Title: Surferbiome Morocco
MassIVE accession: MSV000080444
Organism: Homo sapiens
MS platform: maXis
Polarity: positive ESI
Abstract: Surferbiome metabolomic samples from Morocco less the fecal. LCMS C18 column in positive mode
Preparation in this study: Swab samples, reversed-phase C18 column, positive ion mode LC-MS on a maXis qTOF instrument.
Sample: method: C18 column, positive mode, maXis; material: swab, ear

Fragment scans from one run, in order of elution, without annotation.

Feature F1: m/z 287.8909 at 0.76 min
TOP (> 50 %): 282.8859, 264.8718, 208.8862
HIGH (15–50 %): 218.8718, 226.8951, 236.8805, 200.8699, 192.9230, 248.8989, 172.8652, 190.8743, 254.8900, 283.8862, 201.8714, 242.0182, 246.8700, 230.8899, 246.0613, 268.8804, 284.8896, 267.0647, 186.9048, 139.9893, 191.9067, 255.8955, 266.9147
MID (4–15 %): 135.0477, 225.9060, 139.9611, 226.9260, 256.0768, 244.8685, 111.1217, 224.8973, 153.9577, 204.9011

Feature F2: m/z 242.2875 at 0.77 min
TOP (> 50 %): 242.2869
HIGH (15–50 %): 110.0639, 125.9679, 197.0560, 152.9678, 218.0023, 170.9758, 105.0343
MID (4–15 %): 183.1034, 221.1037, 236.8802, 215.0043, 157.0003, 177.0723, 159.9844, 200.9904, 209.8820, 124.0521, 177.9828, 198.0171, 207.0092, 231.9633, 125.0993, 155.9744, 179.1069, 127.1127, 131.9768, 209.0362, 227.9242, 196.9472, 199.9743, 212.0416, 201.9751, 226.1630, 195.0854, 199.0282

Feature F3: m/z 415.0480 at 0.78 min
TOP (> 50 %): 205.0997, 415.0475, 238.9972, 169.0087, 283.0789, 165.0933, 295.0455, 194.0456, 149.0609, 413.0998, 188.0730, 385.1427
HIGH (15–50 %): 137.0253, 397.1606, 239.0891, 85.0621, 158.0768, 208.1003, 301.0337, 315.1884, 229.1262, 387.0574, 281.1258, 204.9608, 279.1097, 287.0324, 393.9307, 412.0621, 158.9377, 413.2291, 105.0363, 413.0392, 219.0836, 315.0508, 148.0081, 282.0264

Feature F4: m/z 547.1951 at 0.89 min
TOP (> 50 %): 337.1064
MID (4–15 %): 205.1011, 338.1101, 233.0812, 339.1083, 188.0730, 365.1364, 337.1878, 224.0008, 216.0256
LOW (≤ 4 %): 336.0145, 383.2062, 159.0955, 171.0641, 230.1503, 182.8183, 209.0389, 231.1676, 235.0867, 395.1031, 232.1055, 430.9231, 220.0615, 279.8839, 361.0751, 150.0617, 517.2713, 334.1333, 337.9302, 403.1687, 351.2131, 223.7807, 391.0321, 271.0359, 118.0793, 189.0774

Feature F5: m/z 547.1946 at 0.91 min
TOP (> 50 %): 337.1064
HIGH (15–50 %): 338.1091, 233.0792
MID (4–15 %): 205.0985, 188.0728, 234.0789, 205.1326
LOW (≤ 4 %): 151.0633, 170.0541, 167.0039, 339.1152, 523.0966, 170.2096, 365.1419, 292.2417, 83.9765, 159.0929, 415.1096, 261.1110, 265.0282, 189.0959, 255.9047, 310.1337, 206.0999, 337.1454, 365.0061, 149.0538, 345.1425, 387.1382, 229.0416, 267.0448, 146.0555, 293.0374, 417.1411, 181.0727, 502.1741

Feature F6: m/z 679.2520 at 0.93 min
TOP (> 50 %): 365.1382, 337.1072
HIGH (15–50 %): 366.1422
MID (4–15 %): 338.1075, 188.0754, 493.0662, 243.1028, 421.1048, 372.0618
LOW (≤ 4 %): 163.0866, 186.1498, 220.0671, 528.2282, 205.1028, 245.0797, 118.0878, 516.1682, 339.1514, 365.2117, 367.1404, 514.6925, 204.0873, 201.1282, 339.1116, 370.3919, 469.1359, 478.1296, 337.0206, 589.1494, 263.2771, 298.0573, 353.0853, 638.1196, 420.9824, 590.0471, 174.0249

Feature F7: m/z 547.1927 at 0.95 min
TOP (> 50 %): 337.1069
HIGH (15–50 %): 338.1091, 233.0782
MID (4–15 %): 205.1014, 188.0749, 365.1350, 206.1005, 149.0558, 229.1560, 290.1252, 234.0830, 339.1278, 189.0741, 91.0526, 267.0579, 309.1791, 337.1849, 75.9378, 249.1012
LOW (≤ 4 %): 206.1290, 228.1851, 351.1272, 110.0763, 156.0835, 281.9059, 146.0627, 197.0530, 279.0828, 340.1297, 382.2687, 173.0534, 387.1501, 233.9442, 389.0555, 157.8767, 183.1086

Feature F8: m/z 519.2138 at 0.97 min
TOP (> 50 %): 205.0993, 188.0725
HIGH (15–50 %): 189.0764, 365.1412
MID (4–15 %): 146.0628, 206.1057, 337.1052, 199.0869, 338.1164, 207.1063, 170.0619, 171.0614, 334.0060, 353.0183, 293.0886, 343.1541, 362.1560, 187.0977, 279.0895, 501.1637, 190.0856, 242.2036, 345.0525, 217.0873, 186.1065, 208.0944, 492.0474, 149.0569, 315.1220, 360.1312, 245.1234, 350.0665, 185.8436, 195.0269, 267.0515, 176.9452

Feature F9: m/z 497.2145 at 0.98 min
TOP (> 50 %): 337.1067
MID (4–15 %): 338.1119, 185.0837, 365.1360, 205.1030, 337.1460, 317.1209, 281.1089, 152.0471, 190.1197, 87.0425, 142.0689, 325.0035, 181.0835, 338.1786, 179.0349, 218.0402, 349.1559, 339.1133, 153.0537, 249.1232, 260.1003, 115.0511, 182.1040, 184.1052, 168.1078, 279.1194, 377.1443, 337.1996, 247.1255
LOW (≤ 4 %): 133.0522, 297.1282, 321.1341, 342.6566, 137.0624, 331.8588

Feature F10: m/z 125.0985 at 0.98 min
TOP (> 50 %): 125.1000
HIGH (15–50 %): 107.0880, 84.9657, 108.0482, 119.9616, 106.9887

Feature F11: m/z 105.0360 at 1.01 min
TOP (> 50 %): 105.0373, 77.2006, 89.0420

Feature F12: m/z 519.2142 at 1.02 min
TOP (> 50 %): 205.0999, 188.0726
HIGH (15–50 %): 206.1033, 189.0722, 337.1008, 338.1052, 159.0982, 149.0615
MID (4–15 %): 245.0688, 146.0610, 176.1030, 447.0827, 147.0713, 206.7549, 204.1251, 517.1567, 317.0901, 144.0782, 404.1356, 498.4847, 337.1600, 371.1276, 332.1672, 205.1460, 516.3545, 163.0768, 367.1367, 141.0922, 87.9537, 243.1019, 295.1344, 118.0665, 270.1271, 355.1246, 427.1479, 149.0838

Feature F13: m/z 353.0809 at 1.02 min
TOP (> 50 %): 183.1033, 353.0827
HIGH (15–50 %): 165.9117, 281.0660, 116.0684, 140.0576, 308.1840, 335.1700, 278.1211, 336.3210, 255.0664, 239.0803, 255.2887, 333.1787, 336.1169, 170.0622, 285.1732, 245.1113, 239.1295, 272.0745, 285.0692, 274.0947, 337.1526, 351.0682, 240.0895, 316.1068, 351.1738, 215.0860, 213.0589, 224.0844, 304.1251, 300.0345, 225.1062, 289.0736, 120.0815, 175.0889

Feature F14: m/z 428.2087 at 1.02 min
TOP (> 50 %): 114.0933
HIGH (15–50 %): 149.0629, 203.0615
MID (4–15 %): 322.7003, 183.1035, 105.0384, 225.1147, 230.1234, 150.0644, 301.0235, 203.0247, 308.0340, 115.0985, 267.1428, 207.1009, 253.1051, 294.1790, 112.0751, 211.0976, 268.0728, 241.0700, 165.0908, 147.1774, 195.1410, 263.0584, 425.1537, 169.0734, 107.0897, 116.0706, 188.0753, 228.1285, 265.1623, 355.0273, 205.0862, 160.9943, 261.1115

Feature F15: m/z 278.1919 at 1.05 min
TOP (> 50 %): 233.1328, 278.1960, 191.0869, 248.0859, 165.1264, 141.0921
HIGH (15–50 %): 198.0506, 203.0899, 259.1139, 178.0785, 204.1022, 218.1157, 261.1551, 125.1014, 176.0606, 179.0856, 217.1079, 105.0770, 231.0792, 190.0773, 74.9692, 91.0584, 117.0695, 118.0901, 130.0678, 234.1374, 179.9618, 144.1019, 238.0699, 241.0358, 205.1031, 206.1035, 249.0543, 221.1066, 171.0771, 261.0598

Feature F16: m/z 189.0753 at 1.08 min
TOP (> 50 %): 146.0622
HIGH (15–50 %): 118.0673, 170.0627, 144.0840, 189.0764, 173.0849, 147.0659, 142.0659, 97.1002, 160.0766
MID (4–15 %): 97.0649, 171.1057, 105.0322, 156.0340, 117.0706, 125.9876, 143.0701, 146.0874, 153.0907, 172.9568, 153.0538, 97.9935, 119.0685, 140.0104, 145.0849, 155.1098, 160.0447, 182.0907, 147.9597, 173.1163, 107.0505, 113.1423, 88.0581, 114.0088, 172.1004, 171.0667

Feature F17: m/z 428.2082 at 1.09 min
TOP (> 50 %): 114.0931
HIGH (15–50 %): 149.0616, 225.1091
MID (4–15 %): 244.1071, 343.0582, 112.0540, 308.0478, 205.1032, 150.0684, 165.1036, 206.0894, 408.2218, 251.1008, 315.1215, 305.0269, 227.1207, 188.0725, 412.1752, 97.1022, 119.0838, 223.1034, 271.1146, 293.0515, 253.0955, 379.0967, 85.0658, 175.0362, 269.0370, 349.1377, 294.9534, 408.8646, 115.0982, 267.0680, 227.0886, 285.0691, 408.3824

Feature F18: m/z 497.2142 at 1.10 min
TOP (> 50 %): 337.1075
HIGH (15–50 %): 338.1122
MID (4–15 %): 188.0747, 185.0888, 167.0739, 205.0967, 339.1130, 338.2448, 115.0406, 285.0724, 181.0837, 295.1309, 167.1352, 200.0812, 239.1694, 261.0600, 268.1151, 270.7841
LOW (≤ 4 %): 295.0524, 311.1888, 365.2042, 183.1078, 495.2278, 281.0992, 236.1021, 163.0716, 115.1131, 165.0704, 251.0882, 289.2121, 205.1345, 251.1134, 263.0873, 340.3758, 229.1564, 221.0772

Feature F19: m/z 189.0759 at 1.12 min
TOP (> 50 %): 146.0624, 144.0818, 170.0622
HIGH (15–50 %): 118.0671, 189.0772, 147.0652, 171.0668, 142.0691, 154.0367, 152.0841
MID (4–15 %): 135.0862, 137.0625, 145.0830, 155.0722, 179.0458, 160.0750, 119.0729, 144.1021, 111.0924, 154.0565, 93.0697, 160.0976, 165.0500, 153.0933, 139.0244, 169.0656, 148.0517, 156.0366, 109.1026, 143.0968, 138.8604, 163.0793, 170.1399, 104.1033, 173.0798, 173.1531

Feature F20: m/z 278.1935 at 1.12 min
TOP (> 50 %): 278.1975, 233.1325
HIGH (15–50 %): 205.1032, 105.0690, 218.1067, 225.1389, 91.0559, 169.0863, 232.9120, 129.0768, 167.1044, 259.1346, 204.9666, 268.0891, 271.0656, 190.0596, 221.1038, 258.1487, 117.0664, 268.9653, 123.0843, 204.0797, 235.1105, 261.1853, 118.0880, 102.0589, 161.1002, 234.1347, 160.9918, 117.1008, 192.0874, 136.0776, 163.0260, 171.0174, 201.9583, 203.1045

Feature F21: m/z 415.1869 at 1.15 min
TOP (> 50 %): 188.0722, 205.0981, 189.0736
HIGH (15–50 %): 334.1081, 233.1122, 258.0624, 290.0849, 305.0964, 339.6537, 242.1822, 159.0956, 206.0951, 163.0818, 198.0339, 184.1216, 178.9979, 203.0359, 347.2201, 147.1147, 149.0668, 327.0533, 146.0629, 240.0986, 199.0647, 209.0247, 253.1429, 293.1910, 364.1603, 261.0825, 183.1035, 229.1141, 314.1447, 327.1935, 235.0769, 338.1716, 233.0753

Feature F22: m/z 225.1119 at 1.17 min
TOP (> 50 %): 114.0942
HIGH (15–50 %): 209.1914
MID (4–15 %): 225.1156, 194.0882, 184.9938, 159.9693, 125.1282, 160.9917, 202.1023, 179.1468, 127.0769, 140.0481, 134.0355, 189.1125, 115.0768, 209.1166, 109.0714, 209.1499, 93.0706, 105.0347, 182.0613, 112.0750, 137.1021, 181.0488, 85.0676, 177.9330, 122.0785, 109.1067, 131.1082, 207.1436, 220.0792
LOW (≤ 4 %): 205.1515

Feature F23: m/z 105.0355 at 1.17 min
TOP (> 50 %): 105.0362, 93.5353
HIGH (15–50 %): 84.9632, 103.0574
LOW (≤ 4 %): 87.7766

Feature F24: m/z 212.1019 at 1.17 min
TOP (> 50 %): 149.0624
HIGH (15–50 %): 150.0655, 105.0361
MID (4–15 %): 195.0677, 106.0397, 177.0591, 151.0659, 149.0994, 151.0415, 125.0622, 193.0832, 95.0854, 207.0521, 197.0114, 191.1023, 167.1069, 176.0897
LOW (≤ 4 %): 111.0651, 143.1063, 195.1228, 192.0515, 172.0144, 113.0980, 123.0467, 167.0144, 143.9994, 151.1117, 171.0564, 172.1057, 107.0875, 148.0177, 104.9813, 165.0550, 112.9902, 183.0066, 167.0786

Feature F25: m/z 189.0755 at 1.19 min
TOP (> 50 %): 146.0616
HIGH (15–50 %): 118.0673, 147.0689, 144.0848, 189.0730, 111.0853, 116.0620, 169.0631, 162.0073, 170.0622, 179.0858, 143.0765, 125.0993
MID (4–15 %): 105.0345, 142.1663, 143.1159, 153.1253, 119.0708, 142.0670, 164.9070, 121.0397, 144.0424, 142.0999, 171.1033, 97.9936, 119.8595, 114.0917, 127.0770, 155.1118, 173.0868, 172.1058, 146.1759, 143.9971, 171.0617, 132.1025, 166.1448

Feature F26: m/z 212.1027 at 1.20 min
TOP (> 50 %): 149.0619, 105.0350
HIGH (15–50 %): 150.0654
MID (4–15 %): 106.0404, 151.0768, 151.0416, 195.1073, 135.0870, 125.1031, 153.0958, 200.0195, 201.0807, 109.1089, 175.0784, 171.0357, 109.0694, 167.0916, 169.0812, 199.0648, 101.0653, 112.0835, 148.9965, 151.1198, 177.0909, 210.0636, 127.0770, 162.0073, 127.9794, 195.0716, 204.0286, 179.0406, 191.0695, 183.0202, 143.9947
LOW (≤ 4 %): 123.0512, 193.1110

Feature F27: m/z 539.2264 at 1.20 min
TOP (> 50 %): 337.1064
HIGH (15–50 %): 338.1119, 225.1113
MID (4–15 %): 365.1367, 307.1450, 149.0639, 315.1251, 486.1662, 199.1012, 223.1012, 253.0735, 253.1146, 249.0483, 115.1110, 339.1148, 227.1238, 310.3864, 165.0066, 326.1733, 221.0842, 259.0822, 342.9295, 319.1926, 118.0859, 274.0849, 279.1066, 239.1142, 487.1704, 536.2317, 337.1710, 397.0302, 429.1964, 273.1182, 299.0713, 353.0711, 366.1366

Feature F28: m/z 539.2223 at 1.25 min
TOP (> 50 %): 337.1051
HIGH (15–50 %): 338.1107, 225.1073, 383.6850, 350.9636
MID (4–15 %): 337.1670, 359.1363, 468.8050, 247.0444, 483.1418, 302.9992, 413.2734, 438.1580, 226.1248, 192.1920, 318.9899, 339.1118, 245.0271, 279.1660, 434.1105, 195.0936, 237.0681, 443.1192, 224.1288, 238.1221, 293.0105, 366.2837, 368.1387, 97.0688, 213.0819, 435.2004, 456.9460, 479.3045, 366.1352, 374.1279, 536.1897

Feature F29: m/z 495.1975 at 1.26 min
TOP (> 50 %): 337.1080
HIGH (15–50 %): 338.1096
MID (4–15 %): 185.0829, 339.1116, 163.0727, 145.0604, 127.0410, 179.1362, 249.0418, 160.9917, 181.0943, 149.0595, 321.1308, 329.1271, 227.0847, 283.1487, 225.0046, 284.1602, 233.0787, 183.1088, 298.1299, 188.0759, 194.0677, 468.7362, 206.1121, 281.0997, 311.1080, 105.0709, 251.0945, 410.2000, 466.6684, 153.0588, 257.2519, 299.7348, 186.0877, 347.1496

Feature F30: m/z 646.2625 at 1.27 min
TOP (> 50 %): 149.0622, 315.1257, 337.1030
HIGH (15–50 %): 332.1494, 316.1286, 150.0645, 453.1469, 233.0791, 241.0451
MID (4–15 %): 331.2003, 338.1167, 366.1582, 267.1296, 315.1990, 536.9680, 365.1357, 162.9776, 557.2952, 338.0472, 501.0974, 250.8614, 293.1739, 297.1593, 333.1550, 441.1591, 552.0379, 373.0292, 241.0791, 400.0775, 329.1343, 305.1379, 314.8779, 339.1080, 299.1054, 332.1923, 209.0505

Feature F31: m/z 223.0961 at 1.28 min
TOP (> 50 %): 151.1149, 148.1097, 197.1091, 202.0854, 107.0855, 130.0271, 120.0815, 194.9938, 206.0922, 76.9006, 149.0279, 165.0653, 88.1104, 141.9696, 205.1118, 129.0542, 175.8261, 206.0480, 195.0743, 177.0512, 136.1078, 204.0711
HIGH (15–50 %): 179.1522, 113.9643, 218.0904, 163.0767, 219.0926

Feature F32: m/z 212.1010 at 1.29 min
TOP (> 50 %): 149.0616
HIGH (15–50 %): 105.0358
MID (4–15 %): 150.0653, 179.0884, 106.0397, 171.0694, 155.0152, 169.1199, 190.0706, 196.0640, 100.0765, 147.1147, 161.0724, 99.0432, 155.1118, 162.0072, 123.0380, 180.0793, 148.9916, 152.0767, 200.0560, 112.0856, 167.0696, 101.0593, 153.0921, 193.1216, 195.1219, 133.1074, 195.1045, 164.1726, 183.1465, 107.0485, 86.0975, 136.9369
LOW (≤ 4 %): 110.1119, 195.1139

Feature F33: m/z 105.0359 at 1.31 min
TOP (> 50 %): 105.0356
HIGH (15–50 %): 90.0239, 87.0499, 95.0234
MID (4–15 %): 77.0383

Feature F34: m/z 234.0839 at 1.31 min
TOP (> 50 %): 234.0841, 115.0981, 215.0626, 97.9699, 188.1570, 113.0176, 188.1161, 160.1328, 127.1194, 199.1375, 173.1503, 181.0221, 190.1226, 105.0322, 155.1067, 207.8222, 163.0487
HIGH (15–50 %): 77.0819, 217.1519, 193.0832
MID (4–15 %): 199.0983

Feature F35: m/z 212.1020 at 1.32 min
TOP (> 50 %): 149.0625
HIGH (15–50 %): 105.0356, 150.0645
MID (4–15 %): 212.0987, 191.0611, 106.0380, 153.0981, 167.1057, 123.0886, 74.9141, 134.0792, 194.0650, 148.8629, 198.0618, 109.0672, 152.0668, 172.0327, 178.9872, 125.9857, 177.0591, 138.1071, 149.9539, 97.0277, 209.0677, 150.0874, 167.0401, 189.0907, 105.0713, 124.1096, 193.0832, 101.0473, 136.0868, 154.0885, 167.0709
LOW (≤ 4 %): 177.0934, 177.0194

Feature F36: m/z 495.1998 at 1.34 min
TOP (> 50 %): 337.1043
HIGH (15–50 %): 338.1101
MID (4–15 %): 185.0818, 339.1085, 150.0779, 154.0661, 311.1182, 130.0518, 337.1480, 197.0837, 179.0801, 283.1537, 299.1223, 115.0404, 337.1625, 186.0848, 176.0763, 335.1949, 399.2109, 244.1875, 419.0882, 163.0790, 183.0952, 207.1120, 237.0526, 321.1697, 379.3401
LOW (≤ 4 %): 209.0882, 172.1159, 201.1086, 293.1362, 257.0508, 347.1345, 146.0508, 177.1092, 209.1624

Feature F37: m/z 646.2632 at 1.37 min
TOP (> 50 %): 149.0620, 337.1071, 315.1259
HIGH (15–50 %): 332.1496, 150.0700, 316.1286, 338.1205, 544.1918, 149.0902, 283.1224, 428.1014, 275.1224, 180.1113, 450.1491, 346.9942, 334.1917, 227.1746
MID (4–15 %): 275.0465, 341.0950, 333.1967, 316.9873, 445.1345, 354.0914, 495.0907, 215.0568, 316.3110, 431.1339, 314.9168, 311.1607, 337.0576, 448.0919, 263.1228, 331.1715, 561.2394, 274.7400, 279.1629

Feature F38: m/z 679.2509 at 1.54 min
TOP (> 50 %): 365.1393, 337.1084
HIGH (15–50 %): 366.1408
MID (4–15 %): 338.1079, 367.1451, 339.1210
LOW (≤ 4 %): 480.5281, 223.0231, 336.9881, 165.0830, 173.8966, 365.2314, 381.0341, 205.0974, 518.1216, 223.1389, 549.1552, 164.0786, 503.0168, 243.0941, 363.9060, 315.1227, 249.1578, 329.0946, 337.1779, 346.1391, 199.2301, 368.1387, 343.1537, 353.0894, 473.1058, 498.9103, 240.0923, 563.6859, 455.1334, 676.9672

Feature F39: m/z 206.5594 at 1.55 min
TOP (> 50 %): 188.0740, 187.0967, 105.0334
HIGH (15–50 %): 193.0472, 167.1017, 195.0520, 165.1264, 189.1300, 189.0707, 123.0798, 84.0476, 99.0471, 203.1378, 152.0668, 197.0126, 106.0389, 172.1056, 160.9967, 137.0974, 115.0149, 205.0120
LOW (≤ 4 %): 161.9363

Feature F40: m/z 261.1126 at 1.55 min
TOP (> 50 %): 261.1109
HIGH (15–50 %): 227.1685, 95.1009, 216.0226, 242.1511, 143.1086, 184.0703, 218.1577, 100.0029, 154.0960, 113.1085, 216.1541, 177.0273, 167.0452, 236.0439, 139.0524, 153.0882, 170.9939, 225.1507, 125.0659, 180.0072, 193.9957, 207.1064, 144.9790, 159.0955, 183.1007, 201.0664, 95.0505, 233.9200, 155.0696, 188.0724
MID (4–15 %): 227.1295
